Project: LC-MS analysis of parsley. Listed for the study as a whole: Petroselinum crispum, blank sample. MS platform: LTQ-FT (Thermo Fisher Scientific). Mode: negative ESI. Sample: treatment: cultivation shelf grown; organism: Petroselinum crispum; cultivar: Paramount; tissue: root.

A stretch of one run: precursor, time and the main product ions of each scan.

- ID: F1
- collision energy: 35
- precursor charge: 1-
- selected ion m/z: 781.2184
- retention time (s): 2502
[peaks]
737.279 <999>
$$$$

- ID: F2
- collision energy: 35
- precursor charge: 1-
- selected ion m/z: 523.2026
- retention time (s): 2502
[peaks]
155.106 <38>,
199.169 <391>,
241.086 <43>,
270.835 <78>,
301.071 <177>,
361.140 <999>
$$$$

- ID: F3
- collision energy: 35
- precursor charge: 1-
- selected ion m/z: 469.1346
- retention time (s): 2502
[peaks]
423.118 <999>
$$$$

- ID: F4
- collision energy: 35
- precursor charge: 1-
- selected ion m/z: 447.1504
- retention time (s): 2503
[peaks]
243.174 <111>,
279.321 <133>,
285.267 <167>,
311.296 <117>,
321.313 <63>,
327.157 <67>,
359.235 <72>,
401.073 <445>,
403.139 <999>,
429.239 <198>
$$$$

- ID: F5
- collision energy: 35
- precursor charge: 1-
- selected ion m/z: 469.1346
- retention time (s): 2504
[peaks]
423.218 <999>
$$$$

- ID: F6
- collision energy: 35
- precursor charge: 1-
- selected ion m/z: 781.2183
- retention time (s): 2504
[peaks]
737.316 <507>,
738.279 <999>
$$$$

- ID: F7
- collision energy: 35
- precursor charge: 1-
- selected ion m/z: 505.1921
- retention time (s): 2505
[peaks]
459.297 <999>
$$$$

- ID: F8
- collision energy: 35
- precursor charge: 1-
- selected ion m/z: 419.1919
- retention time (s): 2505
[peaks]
239.279 <36>,
345.343 <999>,
347.308 <55>,
359.264 <60>,
365.309 <65>,
373.308 <61>,
375.315 <60>,
383.130 <112>,
401.099 <86>
$$$$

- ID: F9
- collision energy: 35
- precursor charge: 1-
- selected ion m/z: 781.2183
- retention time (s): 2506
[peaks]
737.335 <292>,
738.338 <999>
$$$$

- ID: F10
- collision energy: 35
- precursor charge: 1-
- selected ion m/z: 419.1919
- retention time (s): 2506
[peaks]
239.208 <63>,
345.373 <999>,
347.362 <43>,
365.293 <77>,
373.238 <35>,
383.319 <352>,
389.257 <31>,
401.272 <63>
$$$$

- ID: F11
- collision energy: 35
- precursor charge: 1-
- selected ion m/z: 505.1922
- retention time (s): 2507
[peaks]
459.268 <999>
$$$$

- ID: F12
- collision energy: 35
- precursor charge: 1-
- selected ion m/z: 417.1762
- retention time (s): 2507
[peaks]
249.000 <113>,
269.228 <132>,
345.136 <999>,
357.162 <140>,
359.401 <116>,
360.993 <135>,
372.322 <130>,
373.220 <235>,
387.194 <572>,
399.386 <211>
$$$$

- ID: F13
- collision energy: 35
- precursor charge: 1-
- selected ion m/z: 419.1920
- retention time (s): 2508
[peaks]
201.073 <45>,
239.274 <134>,
273.107 <44>,
277.323 <33>,
327.326 <38>,
345.331 <999>,
365.367 <126>,
383.311 <462>,
393.054 <31>,
401.344 <99>
$$$$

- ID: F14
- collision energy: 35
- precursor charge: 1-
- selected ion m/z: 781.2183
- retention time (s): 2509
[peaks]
737.271 <733>,
738.305 <999>
$$$$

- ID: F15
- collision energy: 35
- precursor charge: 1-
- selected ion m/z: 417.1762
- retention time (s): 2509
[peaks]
204.961 <193>,
249.077 <369>,
269.136 <342>,
345.180 <999>,
357.181 <491>,
373.306 <469>,
383.834 <273>,
387.227 <653>,
397.033 <317>,
399.139 <324>
$$$$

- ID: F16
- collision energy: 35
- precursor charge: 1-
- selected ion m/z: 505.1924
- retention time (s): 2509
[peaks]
459.203 <999>,
461.352 <37>
$$$$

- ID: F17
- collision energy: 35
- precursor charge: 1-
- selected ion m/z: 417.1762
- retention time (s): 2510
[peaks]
204.857 <534>,
241.125 <319>,
248.949 <474>,
269.203 <452>,
345.133 <999>,
357.263 <507>,
373.048 <219>,
387.080 <735>,
397.086 <269>,
399.146 <715>
$$$$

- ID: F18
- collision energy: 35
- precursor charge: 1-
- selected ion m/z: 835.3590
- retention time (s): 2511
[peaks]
447.213 <92>,
563.300 <110>,
594.504 <109>,
743.141 <180>,
749.158 <999>,
789.536 <121>,
790.284 <164>,
791.036 <305>,
816.275 <243>,
817.382 <264>
$$$$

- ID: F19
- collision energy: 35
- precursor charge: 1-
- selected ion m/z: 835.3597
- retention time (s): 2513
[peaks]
373.045 <213>,
390.109 <202>,
594.221 <233>,
634.849 <156>,
673.360 <146>,
749.194 <999>,
771.783 <129>,
790.595 <191>,
816.293 <152>,
817.156 <170>
$$$$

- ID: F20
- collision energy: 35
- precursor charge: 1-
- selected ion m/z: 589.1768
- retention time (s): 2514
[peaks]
399.301 <92>,
417.155 <147>,
429.042 <87>,
455.424 <48>,
503.237 <45>,
543.282 <46>,
544.644 <46>,
545.313 <999>,
568.949 <74>,
571.238 <233>
$$$$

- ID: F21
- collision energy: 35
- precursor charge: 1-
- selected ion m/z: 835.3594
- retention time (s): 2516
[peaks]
373.210 <199>,
594.394 <125>,
685.165 <90>,
715.319 <150>,
749.322 <999>,
789.237 <95>,
803.326 <167>,
815.000 <87>,
816.197 <122>,
817.475 <250>
$$$$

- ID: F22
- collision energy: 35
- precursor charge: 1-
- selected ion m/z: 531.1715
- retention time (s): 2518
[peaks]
156.965 <108>,
178.145 <142>,
179.082 <101>,
193.100 <266>,
217.009 <297>,
259.106 <125>,
277.070 <532>,
319.046 <419>,
337.202 <999>,
445.254 <155>
$$$$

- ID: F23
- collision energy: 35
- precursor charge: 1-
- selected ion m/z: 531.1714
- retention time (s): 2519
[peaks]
157.058 <119>,
178.066 <114>,
193.117 <377>,
217.059 <290>,
258.984 <175>,
277.115 <748>,
319.113 <498>,
337.232 <999>,
487.091 <97>,
513.222 <122>
$$$$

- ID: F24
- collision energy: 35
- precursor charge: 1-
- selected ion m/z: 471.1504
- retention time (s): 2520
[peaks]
383.205 <999>
$$$$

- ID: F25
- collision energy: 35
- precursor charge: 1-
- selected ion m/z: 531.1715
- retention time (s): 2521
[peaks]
157.026 <89>,
163.133 <93>,
178.072 <58>,
179.118 <62>,
193.092 <481>,
217.074 <198>,
258.961 <95>,
277.095 <387>,
319.197 <323>,
337.188 <999>
$$$$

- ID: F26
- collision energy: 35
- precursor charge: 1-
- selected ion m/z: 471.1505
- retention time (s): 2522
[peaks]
383.216 <999>
$$$$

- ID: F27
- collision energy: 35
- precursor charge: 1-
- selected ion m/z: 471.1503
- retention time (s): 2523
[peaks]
383.197 <999>
$$$$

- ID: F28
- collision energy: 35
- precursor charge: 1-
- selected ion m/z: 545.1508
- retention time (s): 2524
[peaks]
241.060 <76>,
285.130 <69>,
373.172 <328>,
399.228 <735>,
413.216 <30>,
417.206 <999>,
501.328 <329>,
503.237 <52>,
527.272 <59>
$$$$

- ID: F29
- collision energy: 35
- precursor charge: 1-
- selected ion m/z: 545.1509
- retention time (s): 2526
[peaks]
193.107 <49>,
241.078 <46>,
285.129 <49>,
337.140 <39>,
373.258 <338>,
399.222 <836>,
417.212 <999>,
501.315 <335>,
503.321 <37>,
527.247 <79>
$$$$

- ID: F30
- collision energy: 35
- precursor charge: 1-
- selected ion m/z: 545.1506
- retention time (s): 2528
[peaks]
192.961 <59>,
241.092 <97>,
285.082 <59>,
337.180 <52>,
373.107 <295>,
399.268 <796>,
417.154 <999>,
501.293 <346>,
503.312 <47>,
527.225 <68>
$$$$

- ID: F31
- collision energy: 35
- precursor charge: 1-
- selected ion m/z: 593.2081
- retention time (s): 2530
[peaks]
373.061 <55>,
417.238 <51>,
473.345 <117>,
499.750 <44>,
505.218 <95>,
547.388 <134>,
549.363 <999>,
551.412 <53>,
574.497 <95>,
575.267 <76>
$$$$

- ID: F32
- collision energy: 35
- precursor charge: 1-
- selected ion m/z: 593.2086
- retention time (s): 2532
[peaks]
299.066 <49>,
343.001 <48>,
373.205 <92>,
417.340 <115>,
473.202 <85>,
505.146 <102>,
547.182 <193>,
549.223 <999>,
574.342 <82>,
575.418 <56>
$$$$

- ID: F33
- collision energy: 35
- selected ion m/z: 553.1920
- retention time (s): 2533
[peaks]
357.182 <999>,
535.326 <63>
$$$$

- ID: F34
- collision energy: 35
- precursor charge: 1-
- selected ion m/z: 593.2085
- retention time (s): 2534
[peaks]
311.195 <31>,
373.267 <65>,
505.094 <92>,
547.371 <166>,
549.294 <999>,
574.553 <40>
$$$$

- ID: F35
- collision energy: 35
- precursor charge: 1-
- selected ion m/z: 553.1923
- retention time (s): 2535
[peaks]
357.143 <999>,
535.306 <47>
$$$$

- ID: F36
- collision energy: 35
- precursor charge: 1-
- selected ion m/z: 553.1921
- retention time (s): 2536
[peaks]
357.211 <999>,
535.308 <47>
$$$$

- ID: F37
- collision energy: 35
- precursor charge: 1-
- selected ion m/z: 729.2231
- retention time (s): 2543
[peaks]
271.988 <154>,
373.192 <174>,
537.250 <480>,
548.992 <506>,
549.646 <156>,
566.528 <468>,
567.353 <999>,
667.433 <192>,
684.506 <213>,
685.312 <541>
$$$$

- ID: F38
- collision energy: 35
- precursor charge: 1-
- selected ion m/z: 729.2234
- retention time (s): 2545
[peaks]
270.143 <311>,
343.185 <269>,
517.321 <237>,
548.376 <471>,
549.292 <549>,
566.809 <763>,
567.518 <999>,
685.067 <799>,
710.385 <233>,
711.465 <433>
$$$$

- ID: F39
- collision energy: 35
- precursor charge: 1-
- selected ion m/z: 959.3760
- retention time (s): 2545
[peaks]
299.092 <219>,
331.207 <845>,
465.417 <246>,
493.187 <999>,
796.590 <35>,
915.367 <456>,
940.259 <40>
$$$$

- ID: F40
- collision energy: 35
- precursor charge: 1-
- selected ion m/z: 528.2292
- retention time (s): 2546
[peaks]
272.104 <165>,
283.876 <115>,
288.148 <160>,
306.364 <641>,
347.960 <134>,
366.448 <158>,
442.527 <264>,
482.311 <94>,
484.317 <999>,
510.299 <467>
$$$$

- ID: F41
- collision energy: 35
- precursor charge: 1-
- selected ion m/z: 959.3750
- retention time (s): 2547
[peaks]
299.126 <155>,
331.210 <661>,
465.439 <223>,
493.138 <999>,
915.360 <369>,
941.467 <51>
$$$$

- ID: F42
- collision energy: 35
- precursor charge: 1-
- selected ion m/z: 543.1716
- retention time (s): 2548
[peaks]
176.081 <39>,
191.128 <116>,
217.028 <44>,
235.062 <999>,
379.222 <118>,
397.178 <129>
$$$$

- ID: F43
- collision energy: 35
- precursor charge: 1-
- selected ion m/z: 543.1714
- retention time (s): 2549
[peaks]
176.036 <44>,
191.098 <130>,
217.084 <44>,
235.083 <999>,
379.184 <119>,
397.217 <124>
$$$$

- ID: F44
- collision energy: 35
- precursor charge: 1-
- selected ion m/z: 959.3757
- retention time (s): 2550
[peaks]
299.099 <262>,
331.107 <817>,
465.383 <202>,
493.172 <999>,
496.081 <34>,
725.205 <37>,
753.561 <45>,
805.394 <36>,
915.428 <542>,
941.550 <34>
$$$$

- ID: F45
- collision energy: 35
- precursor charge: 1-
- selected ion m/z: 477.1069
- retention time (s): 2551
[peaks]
244.138 <63>,
254.077 <164>,
272.205 <146>,
357.182 <42>,
413.949 <37>,
415.131 <66>,
431.292 <38>,
433.084 <999>,
458.102 <76>,
459.300 <98>
$$$$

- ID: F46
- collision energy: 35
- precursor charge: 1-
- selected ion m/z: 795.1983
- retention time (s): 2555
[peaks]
751.249 <999>
$$$$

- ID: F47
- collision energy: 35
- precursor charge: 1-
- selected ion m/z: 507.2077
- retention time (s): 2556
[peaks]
461.253 <999>
$$$$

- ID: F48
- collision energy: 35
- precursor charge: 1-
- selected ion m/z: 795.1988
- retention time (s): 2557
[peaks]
751.232 <999>
$$$$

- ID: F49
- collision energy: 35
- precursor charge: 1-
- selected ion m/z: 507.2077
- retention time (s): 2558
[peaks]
461.278 <999>
$$$$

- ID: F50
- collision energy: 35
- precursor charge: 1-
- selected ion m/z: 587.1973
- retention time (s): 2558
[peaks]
173.093 <125>,
413.254 <615>,
431.245 <999>,
433.120 <94>,
449.326 <245>,
543.378 <32>,
568.913 <47>
$$$$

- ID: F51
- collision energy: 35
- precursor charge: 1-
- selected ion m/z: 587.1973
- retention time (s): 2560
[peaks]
173.040 <115>,
413.176 <528>,
431.224 <999>,
433.249 <45>,
449.203 <177>,
569.352 <46>
$$$$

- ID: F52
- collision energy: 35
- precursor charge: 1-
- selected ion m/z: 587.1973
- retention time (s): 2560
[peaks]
172.999 <184>,
301.204 <183>,
403.239 <947>,
413.138 <299>,
414.192 <519>,
415.276 <225>,
431.186 <432>,
432.151 <999>,
433.217 <377>,
545.232 <185>
$$$$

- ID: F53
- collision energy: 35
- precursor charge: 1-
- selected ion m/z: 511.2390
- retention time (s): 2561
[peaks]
349.217 <38>,
431.205 <298>,
465.320 <999>
$$$$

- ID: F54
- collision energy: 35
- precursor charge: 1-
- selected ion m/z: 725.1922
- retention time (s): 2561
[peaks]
269.055 <114>,
431.225 <60>,
545.221 <999>,
546.315 <351>,
563.224 <194>,
564.319 <56>
$$$$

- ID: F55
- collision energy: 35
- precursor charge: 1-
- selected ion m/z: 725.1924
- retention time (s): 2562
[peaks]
269.028 <112>,
431.212 <49>,
545.253 <999>,
563.294 <147>
$$$$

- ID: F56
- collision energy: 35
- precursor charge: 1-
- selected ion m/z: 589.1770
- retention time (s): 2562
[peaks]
301.143 <216>,
403.178 <624>,
413.273 <399>,
414.256 <630>,
415.290 <220>,
431.231 <471>,
432.165 <999>,
433.283 <466>,
450.326 <246>,
571.313 <175>
$$$$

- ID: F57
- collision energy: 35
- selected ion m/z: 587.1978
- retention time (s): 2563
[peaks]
173.082 <102>,
413.264 <461>,
431.197 <999>,
433.253 <32>,
449.296 <144>
$$$$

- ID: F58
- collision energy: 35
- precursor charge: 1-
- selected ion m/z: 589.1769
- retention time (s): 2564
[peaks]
173.129 <96>,
301.077 <137>,
413.130 <314>,
414.178 <593>,
431.174 <434>,
432.217 <999>,
433.243 <307>,
450.330 <168>,
543.261 <106>,
545.165 <146>
$$$$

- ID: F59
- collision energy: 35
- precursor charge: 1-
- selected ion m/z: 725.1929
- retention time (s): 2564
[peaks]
269.146 <102>,
431.217 <48>,
545.228 <999>,
563.293 <176>
$$$$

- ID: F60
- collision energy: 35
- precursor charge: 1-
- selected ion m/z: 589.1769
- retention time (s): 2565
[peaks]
301.155 <216>,
382.859 <227>,
415.368 <375>,
433.339 <340>,
435.422 <285>,
511.506 <309>,
531.408 <277>,
545.290 <676>,
547.326 <365>,
573.196 <999>
$$$$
